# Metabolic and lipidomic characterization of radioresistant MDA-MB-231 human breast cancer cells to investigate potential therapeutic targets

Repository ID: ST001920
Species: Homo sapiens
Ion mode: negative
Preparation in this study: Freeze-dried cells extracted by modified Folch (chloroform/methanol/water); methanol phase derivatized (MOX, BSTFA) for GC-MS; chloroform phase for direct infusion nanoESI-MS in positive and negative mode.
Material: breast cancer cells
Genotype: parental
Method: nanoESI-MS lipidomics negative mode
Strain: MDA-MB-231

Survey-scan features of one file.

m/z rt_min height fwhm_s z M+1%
610.5 1.28 5.2e3 5 - -
612.1 1.28 5.2e3 9 - -
558.8 1.28 5.1e3 4 - -
833.8 1.28 3.9e3 4 - -
600.2 1.28 3.8e3 3 - -
864.6 1.28 3.3e3 9 - -
569.0 1.28 2.7e3 1 - -
626.0 1.28 2.7e3 5 - -
805.2 1.28 2.4e3 3 - -
771.7 1.28 2.3e3 4 - -
1064.3 1.28 2.2e3 6 - -
568.8 1.28 2.2e3 1 - -
596.2 1.28 5.4e3 9 - -
539.3 1.28 4.6e3 4 - -
809.6 1.28 4.1e3 5 - -
832.3 1.28 3.2e3 4 - -
758.8 1.28 3.1e3 1 - -
1064.8 1.28 3.1e3 7 - -
1067.1 1.28 2.6e3 14 - -
548.1 1.28 2.3e3 4 - -
578.5 1.28 4.8e3 1 - -
580.3 1.28 4.3e3 6 - -
560.0 1.28 4.1e3 5 - -
836.5 1.28 3.8e3 5 - -
888.6 1.28 3.5e3 6 - -
844.5 1.28 3.3e3 2 - -
581.1 1.28 2.8e3 8 - -
832.5 1.28 2.6e3 4 - -
750.6 1.28 2.3e3 4 - -
637.0 1.28 2.3e3 7 - -
888.6 1.28 3.8e3 4 - -
597.5 1.28 3.6e3 5 - -
593.3 1.28 3.1e3 3 - -
1041.7 1.28 2.4e3 9 1 87
509.0 1.29 4.7e3 5 - -
885.1 1.29 4.3e3 1 - -
538.1 1.29 4.3e3 1 - -
759.2 1.29 3.8e3 10 - -
834.5 1.29 3.3e3 3 - -
804.4 1.29 3.0e3 7 - -
615.1 1.29 2.7e3 4 - -
576.4 1.29 2.6e3 1 - -
1063.6 1.29 2.4e3 3 - -
507.2 1.29 2.2e3 10 - -
623.2 1.29 2.2e3 5 - -
1069.0 1.29 2.2e3 8 - -
654.6 1.29 2.2e3 6 - -
805.6 1.29 3.7e3 5 - -
534.2 1.29 3.4e3 8 - -
792.6 1.29 3.0e3 3 - -
774.6 1.29 2.8e3 5 - -
812.5 1.29 2.8e3 3 1 67
722.6 1.29 2.7e3 7 - -
550.8 1.29 2.4e3 2 - -
404.2 1.29 2.4e3 3 - -
644.1 1.29 2.2e3 4 - -
536.0 1.29 5.6e3 4 - -
889.6 1.29 3.6e3 3 - -
810.8 1.29 3.2e3 2 1 67
836.0 1.29 3.2e3 3 - -
831.7 1.29 2.8e3 6 - -
1012.6 1.29 2.7e3 6 1 75
540.4 1.29 2.7e3 2 - -
844.5 1.29 2.6e3 8 - -
1014.3 1.29 2.3e3 3 - -
536.4 1.29 5.1e3 3 - -
835.6 1.29 4.9e3 4 - -
612.9 1.29 4.4e3 12 - -
790.3 1.29 4.2e3 8 - -
590.1 1.29 3.9e3 3 - -
776.4 1.29 3.4e3 7 1 38
540.1 1.29 3.3e3 7 - -
1066.4 1.29 3.0e3 9 - -
1038.3 1.29 2.7e3 2 - -
533.0 1.29 2.5e3 11 - -
616.1 1.29 5.5e3 4 - -
582.8 1.29 5.0e3 9 - -
818.4 1.29 5.0e3 4 - -
886.7 1.29 4.8e3 3 - -
567.1 1.29 4.6e3 8 - -
810.2 1.29 3.4e3 10 - -
1040.6 1.29 2.8e3 5 - -
832.1 1.29 2.4e3 8 - -
634.9 1.29 2.3e3 9 - -
604.1 1.29 2.2e3 5 - -
1096.7 1.29 2.1e3 8 - -
865.5 1.29 2.1e3 4 - -
538.8 1.30 4.9e3 7 - -
582.2 1.30 4.7e3 5 - -
534.3 1.30 4.1e3 5 - -
758.0 1.30 3.9e3 6 - -
589.0 1.30 3.6e3 5 - -
511.5 1.30 3.5e3 1 - -
640.0 1.30 3.0e3 6 - -
757.7 1.30 2.8e3 2 - -
862.6 1.30 2.8e3 3 - -
626.2 1.30 2.6e3 5 - -
624.2 1.30 2.6e3 6 - -
1014.6 1.30 2.5e3 4 - -
633.1 1.30 2.5e3 5 - -
766.6 1.30 2.4e3 5 - -
777.5 1.30 2.3e3 7 - -
645.1 1.30 2.2e3 2 - -
612.2 1.30 4.8e3 6 - -
593.2 1.30 2.7e3 4 - -
791.7 1.30 2.3e3 1 - -
557.7 1.30 2.2e3 2 - -
745.6 1.30 2.1e3 6 - -
759.6 1.30 4.4e3 1 - -
581.1 1.30 3.4e3 10 - -
622.3 1.30 2.4e3 7 - -
630.2 1.30 2.3e3 4 - -
649.1 1.30 2.3e3 5 - -
1065.5 1.30 2.3e3 3 - -
986.5 1.30 2.1e3 2 - -
718.6 1.30 5.1e3 4 - -
833.1 1.30 3.2e3 6 - -
1068.1 1.30 3.0e3 6 - -
617.3 1.30 3.0e3 4 - -
758.7 1.30 2.9e3 2 - -
859.5 1.30 2.1e3 7 1 78
789.2 1.31 5.1e3 4 - -
748.6 1.31 4.7e3 6 - -
785.0 1.31 4.5e3 1 - -
613.2 1.31 3.9e3 6 - -
588.3 1.31 3.7e3 5 - -
580.2 1.31 3.7e3 2 - -
558.2 1.31 3.4e3 6 - -
819.5 1.31 3.3e3 3 - -
746.7 1.31 3.0e3 4 - -
508.2 1.31 2.6e3 7 - -
624.2 1.31 2.5e3 6 - -
641.8 1.31 2.4e3 5 - -
834.7 1.31 2.4e3 1 - -
1070.1 1.31 2.3e3 1 - -
831.9 1.31 2.2e3 2 - -
508.2 1.31 2.2e3 10 - -
1030.7 1.31 2.2e3 5 - -
1038.5 1.31 2.1e3 10 - -
614.6 1.31 2.1e3 6 - -
587.8 1.31 4.2e3 9 - -
576.1 1.31 4.2e3 6 - -
550.1 1.31 4.0e3 6 - -
719.6 1.31 4.0e3 5 - -
1012.8 1.31 2.8e3 8 - -
1062.8 1.31 2.8e3 8 - -
1095.8 1.31 2.4e3 2 - -
764.4 1.31 2.3e3 5 - -
598.8 1.31 2.1e3 6 - -
586.6 1.31 5.6e3 6 - -
632.6 1.32 3.1e3 13 - -
508.4 1.32 2.4e3 5 - -
609.9 1.32 5.1e3 6 - -
818.4 1.32 3.9e3 2 - -
616.3 1.32 3.6e3 1 - -
600.1 1.32 2.9e3 5 - -
539.2 1.32 4.8e3 2 - -
510.1 1.32 2.9e3 6 - -
1067.2 1.32 2.8e3 1 - -
790.7 1.32 2.7e3 1 - -
864.8 1.32 2.1e3 1 - -
568.6 1.33 3.9e3 2 - -
835.8 1.33 3.8e3 1 1 68
883.6 1.33 3.2e3 5 - -
581.8 1.33 3.0e3 2 - -
536.4 1.33 5.4e3 1 - -
535.9 1.33 5.2e3 3 - -
589.6 1.33 2.9e3 3 - -
620.3 1.33 2.3e3 4 - -
511.1 1.33 4.8e3 13 1 44
540.3 1.33 3.2e3 1 - -
634.3 1.33 2.8e3 7 - -
722.4 1.33 2.3e3 6 - -
609.6 1.34 5.4e3 9 - -
511.0 1.34 4.4e3 8 1 48
721.6 1.34 2.5e3 6 - -
750.7 1.34 2.1e3 3 - -
595.6 1.34 4.1e3 6 - -
557.0 1.34 3.8e3 7 - -
889.6 1.34 2.9e3 10 - -
1039.8 1.34 2.6e3 12 - -
632.4 1.34 2.5e3 2 - -
1043.0 1.34 2.1e3 1 - -
538.4 1.34 4.1e3 7 - -
599.8 1.34 2.4e3 3 - -
510.1 1.34 2.2e3 1 - -
539.0 1.34 5.3e3 6 - -
595.2 1.34 5.2e3 8 - -
889.8 1.34 2.2e3 1 - -
718.7 1.34 3.8e3 2 - -
506.9 1.34 2.2e3 6 - -
748.3 1.34 2.1e3 1 - -
509.2 1.35 4.6e3 8 - -
578.4 1.35 4.3e3 1 - -
540.4 1.35 2.8e3 3 - -
832.1 1.35 2.5e3 5 - -
612.9 1.35 3.8e3 7 - -
591.7 1.35 3.0e3 2 - -
579.2 1.35 2.8e3 11 - -
785.4 1.35 5.0e3 1 - -
